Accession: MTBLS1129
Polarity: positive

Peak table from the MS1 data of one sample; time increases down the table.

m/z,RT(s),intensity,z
371.265,220,5.9e3,-
231.907,220,6.1e3,-
737.397,221,1.6e4,-
508.327,221,1.4e4,3
509.979,221,1.1e4,3
753.466,221,9.0e3,2
884.679,221,1.5e4,-
884.476,221,1.3e4,1
737.233,221,1.2e4,3
884.876,221,1.1e4,-
558.361,221,1.0e4,1
737.734,221,9.3e3,-
885.080,221,7.8e3,-
711.394,221,6.2e3,2
737.067,221,5.6e3,1
884.277,221,5.3e3,1
524.657,222,1.0e4,3
218.151,222,5.2e3,-
142.976,222,3.0e4,-
523.000,222,1.6e4,3
239.966,222,7.9e3,-
775.482,222,7.8e3,2
517.326,222,5.8e3,-
523.666,222,5.2e3,-
255.945,222,1.5e4,-
593.331,223,5.5e3,1
537.678,223,1.6e4,3
797.493,223,9.0e3,2
539.328,223,1.2e4,3
595.348,224,9.2e3,1
591.316,224,6.7e3,1
857.789,224,6.0e3,-
760.587,224,6.1e3,-
552.353,224,1.7e4,3
553.999,224,1.2e4,3
819.508,224,7.3e3,2
546.677,224,5.5e3,3
337.228,225,9.5e3,1
567.029,225,1.8e4,3
568.678,225,1.3e4,3
841.521,225,6.7e3,2
326.086,225,1.0e4,-
583.355,226,1.3e4,3
732.552,226,6.2e3,1
914.097,226,3.4e4,1
581.702,226,1.7e4,3
863.532,226,5.7e3,2
761.913,226,3.9e4,-
914.295,226,3.6e4,-
914.087,226,3.6e4,1
913.890,226,3.0e4,1
761.744,226,2.9e4,3
762.250,226,2.3e4,-
914.494,226,2.1e4,-
81.521,226,1.3e4,-
197.173,226,1.3e4,-
914.694,226,1.2e4,-
913.689,226,1.1e4,-
768.239,226,8.3e3,3
921.682,226,7.7e3,-
768.069,226,6.6e3,3
773.161,226,5.9e3,2
596.377,227,1.6e4,3
761.581,227,1.3e4,1
598.029,227,1.3e4,3
921.886,227,5.9e3,-
342.264,227,2.0e4,1
885.543,227,5.6e3,2
385.147,227,1.8e4,1
611.055,228,1.7e4,3
612.708,228,1.1e4,3
279.096,228,7.9e3,-
158.961,228,7.2e3,-
130.967,228,2.2e4,-
112.978,228,1.1e4,-
625.730,229,1.6e4,3
627.380,229,9.7e3,3
720.451,229,2.4e4,1
742.433,229,2.0e4,1
844.253,229,6.5e3,-
204.174,229,5.5e3,-
640.407,230,1.3e4,3
642.055,230,8.5e3,-
844.049,230,7.8e3,-
844.452,230,6.7e3,-
486.048,230,6.0e3,-
676.800,230,6.4e3,2
656.734,230,9.0e3,3
497.055,230,7.3e3,2
497.307,230,6.4e3,-
496.071,230,6.2e3,-
495.819,230,5.6e3,2
655.082,230,1.3e4,3
508.313,231,7.1e3,-
670.427,231,5.8e3,-
669.756,231,1.3e4,-
506.826,231,7.2e3,2
671.407,231,6.9e3,3
156.041,231,9.7e3,-
507.081,231,5.6e3,-
82.014,231,5.3e3,-
716.457,232,5.6e4,1
558.361,232,5.6e4,1
734.958,232,1.7e4,-
772.421,232,1.3e4,1
698.446,232,1.1e4,-
684.429,232,1.0e4,3
519.319,232,9.0e3,-
518.080,232,8.4e3,-
519.069,232,8.4e3,2
576.619,232,8.0e3,-
756.731,232,6.4e3,-
866.864,232,5.4e3,-
522.341,232,2.1e4,1
540.352,232,1.6e4,-
517.829,232,7.2e3,2
398.762,232,6.0e3,-
686.083,232,5.9e3,3
530.326,232,1.0e4,-
529.090,232,9.9e3,-
530.078,232,9.5e3,2
699.105,232,9.3e3,3
700.765,232,6.2e3,-
529.339,232,5.9e3,-
758.567,233,1.8e4,-
748.446,233,1.1e4,1
540.096,233,1.1e4,-
539.844,233,1.0e4,-
713.779,233,1.0e4,3
541.083,233,1.0e4,2
715.430,233,6.2e3,3
542.573,233,5.7e3,-
551.102,234,1.4e4,-
550.852,234,1.3e4,2
552.342,234,1.3e4,-
552.089,234,1.2e4,2
553.581,234,6.6e3,-
553.336,234,5.3e3,2
728.457,234,7.5e3,3
784.582,234,5.9e3,-
124.087,234,5.8e3,-
562.109,235,1.7e4,-
563.345,235,1.5e4,-
563.098,235,1.4e4,2
561.858,235,1.3e4,2
743.466,235,8.9e3,3
745.117,235,7.1e3,-
564.335,235,7.0e3,-
401.152,235,2.5e4,1
272.933,235,6.9e3,-
574.354,235,1.8e4,-
573.115,235,1.7e4,-
574.104,235,1.5e4,2
760.581,235,1.2e4,-
757.807,235,9.0e3,3
279.092,235,7.9e3,-
575.345,235,6.8e3,2
568.858,235,5.6e3,-
573.618,235,5.2e3,-
572.864,236,1.5e4,2
585.107,236,1.2e4,2
575.598,236,7.1e3,-
584.123,236,1.9e4,-
585.360,236,1.7e4,-
583.873,236,1.6e4,2
759.570,236,7.6e3,-
772.479,236,7.6e3,3
584.625,236,6.0e3,-
780.549,236,6.0e3,-
586.604,236,8.7e3,-
586.351,236,7.3e3,-
596.367,236,2.2e4,-
595.129,236,2.2e4,-
594.878,236,1.9e4,2
596.117,236,1.6e4,2
597.608,236,9.5e3,-
787.152,236,7.7e3,-
595.628,236,7.2e3,-
590.871,236,6.6e3,-
590.621,236,5.8e3,-
596.867,236,5.7e3,-
597.358,237,7.9e3,-
787.827,237,6.2e3,-
803.488,237,5.2e3,3
788.812,237,5.2e3,-
607.121,237,2.0e4,2
608.612,237,1.0e4,-
606.636,237,7.8e3,-
601.876,237,6.5e3,-
782.565,237,5.5e3,-
606.136,237,2.5e4,-
607.371,237,2.3e4,-
605.888,237,1.9e4,2
802.157,237,9.3e3,-
802.500,237,6.5e3,-
607.874,237,6.4e3,-
617.142,238,3.4e4,-
618.381,238,2.9e4,-
616.890,238,2.4e4,2
618.129,238,2.2e4,2
619.626,238,1.1e4,-
617.641,238,1.0e4,-
619.372,238,9.6e3,-
618.882,238,8.6e3,-
612.885,238,7.6e3,-
498.109,238,6.7e3,-
612.637,238,6.6e3,2
498.310,238,5.9e3,-
818.158,238,5.6e3,3
623.891,238,9.3e3,-
816.510,238,8.3e3,3
628.149,238,3.6e4,-
629.388,238,2.9e4,-
627.897,238,2.5e4,2
629.136,238,2.3e4,2
630.631,238,1.4e4,-
628.651,238,1.2e4,-
507.115,238,9.8e3,-
831.184,238,9.6e3,3
629.889,238,9.1e3,-
630.880,238,7.9e3,-
508.107,238,7.4e3,-
786.597,238,6.4e3,-
503.713,238,6.4e3,-
506.124,238,6.3e3,-
507.315,238,6.2e3,-
623.639,238,6.0e3,-
832.831,238,6.0e3,3
514.930,239,1.3e4,-
639.657,239,1.3e4,-
845.856,239,1.3e4,3
516.124,239,1.2e4,-
640.897,239,1.1e4,-
634.895,239,1.1e4,-
516.711,239,9.7e3,-
512.515,239,9.2e3,-
757.457,239,8.7e3,-
847.516,239,8.3e3,-
514.732,239,8.3e3,-
512.718,239,5.7e3,-
516.321,239,5.1e3,-
639.156,239,4.3e4,-
640.394,239,3.4e4,1
638.904,239,2.9e4,2
640.142,239,2.7e4,2
515.921,239,1.7e4,-
641.637,239,1.6e4,-
516.914,239,1.3e4,-
641.890,239,1.1e4,-
841.392,239,1.1e4,-
890.776,239,9.2e3,-
512.312,239,7.7e3,-
848.172,239,7.6e3,-
515.131,239,7.6e3,-
635.148,239,6.9e3,-
511.526,239,6.8e3,-
517.910,239,6.0e3,-
650.161,239,5.4e4,-
651.402,239,4.4e4,-
649.911,239,3.9e4,2
651.150,239,3.4e4,2
524.724,239,2.9e4,-
524.527,239,2.4e4,-
524.929,239,1.9e4,-
523.740,239,1.9e4,-
650.663,239,1.8e4,-
525.719,239,1.7e4,-
523.535,239,1.7e4,-
525.521,239,1.6e4,-
523.936,239,1.4e4,-
651.900,239,1.4e4,2
515.717,239,1.3e4,-
525.921,239,1.3e4,-
521.320,239,1.1e4,-
757.356,239,1.1e4,-
862.186,239,1.0e4,3
520.332,239,1.0e4,-
521.118,239,9.7e3,-
645.651,239,8.6e3,-
520.531,239,6.3e3,-
647.142,239,5.9e3,-
526.123,239,5.2e3,-
652.644,240,2.0e4,-
656.909,240,1.5e4,-
533.933,240,1.2e4,1
645.900,240,1.0e4,-
532.947,240,9.7e3,-
797.270,240,7.9e3,-
526.713,240,7.7e3,-
653.629,240,6.9e3,-
520.130,240,6.6e3,-
653.880,240,6.1e3,-
653.146,240,5.5e3,-
661.169,240,6.1e4,-
662.406,240,5.5e4,-
662.154,240,4.2e4,2
660.922,240,4.1e4,2
533.534,240,3.8e4,-
533.331,240,3.0e4,-
532.543,240,2.8e4,-
533.733,240,2.7e4,-
534.527,240,2.5e4,-
663.651,240,2.4e4,-
875.541,240,2.3e4,-
661.669,240,2.3e4,-
532.344,240,1.8e4,-
534.726,240,1.8e4,-
532.742,240,1.8e4,-
875.879,240,1.6e4,-
530.127,240,1.5e4,-
876.863,240,1.2e4,3
529.138,240,1.2e4,-
860.525,240,1.1e4,3
530.325,240,1.1e4,-
667.663,240,9.7e3,2
656.656,240,9.5e3,2
528.933,240,8.6e3,-
529.337,240,8.1e3,-
658.388,240,6.9e3,-
664.882,240,6.4e3,-
673.412,240,6.0e4,-
542.338,240,5.5e4,-
671.922,240,4.8e4,2
673.162,240,4.6e4,2
542.138,240,4.4e4,-
543.331,240,3.7e4,-
542.538,240,3.5e4,-
541.146,240,3.0e4,-
543.130,240,2.9e4,-
541.550,240,2.6e4,-
672.676,240,2.4e4,-
543.531,240,2.4e4,-
674.405,240,2.3e4,2
889.885,240,2.3e4,3
673.913,240,2.1e4,-
663.902,240,1.8e4,-
892.200,240,1.7e4,-
667.915,240,1.7e4,-
891.536,240,1.7e4,1
537.941,240,1.7e4,-
538.729,240,1.4e4,-
724.425,240,1.2e4,-
539.133,240,1.1e4,-
543.731,240,1.0e4,-
664.634,240,7.1e3,-
682.930,241,5.2e4,2
684.169,241,5.2e4,2
541.348,241,4.1e4,-
550.354,241,3.8e4,-
552.334,241,3.2e4,-
674.658,241,3.0e4,-
551.545,241,2.5e4,-
550.555,241,2.0e4,-
546.744,241,1.9e4,-
538.930,241,1.7e4,-
678.922,241,1.6e4,-
547.938,241,1.6e4,-
546.544,241,1.4e4,-
552.536,241,1.3e4,-
675.892,241,9.2e3,-
556.120,241,7.5e3,-
551.717,241,7.3e3,-
279.096,241,5.1e4,-
273.956,241,8.4e3,-
231.907,241,8.1e3,-
559.155,241,6.3e4,-
550.940,241,5.9e4,-
550.153,241,5.9e4,-
551.344,241,4.6e4,-
549.951,241,3.6e4,-
551.937,241,3.3e4,-
695.928,241,3.2e4,2
904.560,241,2.8e4,3
685.663,241,2.7e4,-
685.413,241,2.3e4,2
547.736,241,2.1e4,-
906.212,241,2.1e4,3
552.922,241,1.6e4,-
905.562,241,1.5e4,-
690.181,241,1.5e4,-
550.743,241,1.1e4,-
553.319,241,1.1e4,-
686.644,241,9.0e3,-
670.408,241,8.3e3,-
907.548,241,6.1e3,-
693.934,242,6.3e4,2
695.174,242,6.2e4,2
558.757,242,6.1e4,-
560.742,242,5.3e4,-
569.157,242,4.9e4,-
568.163,242,3.7e4,-
694.688,242,3.6e4,-
919.234,242,3.6e4,3
560.346,242,3.4e4,-
564.356,242,3.4e4,-
565.549,242,2.8e4,-
920.886,242,2.6e4,3
556.545,242,2.5e4,-
570.530,242,2.5e4,-
559.357,242,2.5e4,-
